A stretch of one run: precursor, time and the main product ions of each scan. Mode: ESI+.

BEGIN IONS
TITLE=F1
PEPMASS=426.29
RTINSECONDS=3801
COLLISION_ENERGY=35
171.0466 94
250.0273 94
305.9026 144
311.2074 311
312.0321 157
340.2774 153
363.0915 291
366.2509 207
379.9535 234
387.0607 285
391.3129 334
395.1933 217
407.3283 222
408.2718 999
END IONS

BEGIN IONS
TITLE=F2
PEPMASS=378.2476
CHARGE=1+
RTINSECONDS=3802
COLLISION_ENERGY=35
131.0353 101
147.1536 181
151.0704 98
153.1146 205
155.1152 137
207.2327 101
216.7987 513
332.1008 122
337.1485 160
341.9353 326
342.8201 529
346.8256 118
360.1366 935
361.1987 999
END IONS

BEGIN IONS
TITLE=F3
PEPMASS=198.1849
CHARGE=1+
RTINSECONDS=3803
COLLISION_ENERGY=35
68.9800 343
71.0242 208
80.9423 458
82.8935 999
92.8879 221
94.8951 217
97.0134 876
100.0779 249
106.9848 439
111.0635 302
114.0153 204
121.0897 524
124.9839 365
179.9930 555
END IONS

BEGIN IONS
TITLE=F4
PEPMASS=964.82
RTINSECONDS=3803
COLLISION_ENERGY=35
293.0901 192
576.9395 463
633.4858 641
637.4276 393
698.3554 444
742.6766 238
797.3831 275
798.0814 354
892.2545 391
901.6212 999
919.7274 266
920.8878 433
928.7202 352
934.6993 365
END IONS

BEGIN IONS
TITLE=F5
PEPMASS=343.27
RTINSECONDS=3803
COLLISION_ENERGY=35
283.1807 34
307.1385 72
325.2011 999
END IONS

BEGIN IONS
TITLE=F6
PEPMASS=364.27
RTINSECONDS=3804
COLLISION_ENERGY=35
119.0476 90
202.8397 98
236.2625 70
277.0931 102
297.2283 59
301.2861 74
305.1879 999
315.3180 158
318.1480 63
327.9732 138
328.9940 180
345.4150 80
346.0518 69
347.2628 828
END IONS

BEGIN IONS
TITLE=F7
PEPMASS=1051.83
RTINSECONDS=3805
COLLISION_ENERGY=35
482.6681 366
619.1491 999
1007.4813 948
1015.7811 605
END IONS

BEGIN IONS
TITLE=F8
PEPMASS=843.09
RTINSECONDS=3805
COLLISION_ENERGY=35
408.9202 349
435.3727 297
473.4717 488
542.4304 230
624.4338 606
636.8312 322
703.7380 999
735.6478 569
796.0949 442
797.1450 518
802.3240 827
803.1536 297
824.1987 856
825.5037 595
END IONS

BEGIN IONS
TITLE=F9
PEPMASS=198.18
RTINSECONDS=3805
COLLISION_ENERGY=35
78.9964 212
81.0605 490
82.8842 673
92.9029 526
94.9033 364
97.0041 999
106.8670 584
111.0838 206
120.9079 743
127.9924 344
135.0952 399
152.0858 302
162.9915 209
181.2056 270
END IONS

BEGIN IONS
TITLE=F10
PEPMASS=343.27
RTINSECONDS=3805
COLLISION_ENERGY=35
307.2628 63
325.2886 999
END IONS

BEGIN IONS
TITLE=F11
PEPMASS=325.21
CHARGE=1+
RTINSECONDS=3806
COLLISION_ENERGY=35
213.1449 21
220.1440 24
268.1452 297
269.2406 999
307.2283 198
END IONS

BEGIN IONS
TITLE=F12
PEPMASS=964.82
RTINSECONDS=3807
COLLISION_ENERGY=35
683.3027 394
769.4244 123
781.7856 122
809.4005 244
824.1797 129
866.9606 150
900.7364 338
901.4117 112
902.3209 260
906.5762 315
918.7563 317
920.2953 288
934.8641 999
946.3425 170
END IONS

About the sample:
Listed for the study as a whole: food metagenome, blank sample
Mass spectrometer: LTQ-FT (Thermo Fisher Scientific)
Run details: food: Yogurt; organism: food metagenome
Project: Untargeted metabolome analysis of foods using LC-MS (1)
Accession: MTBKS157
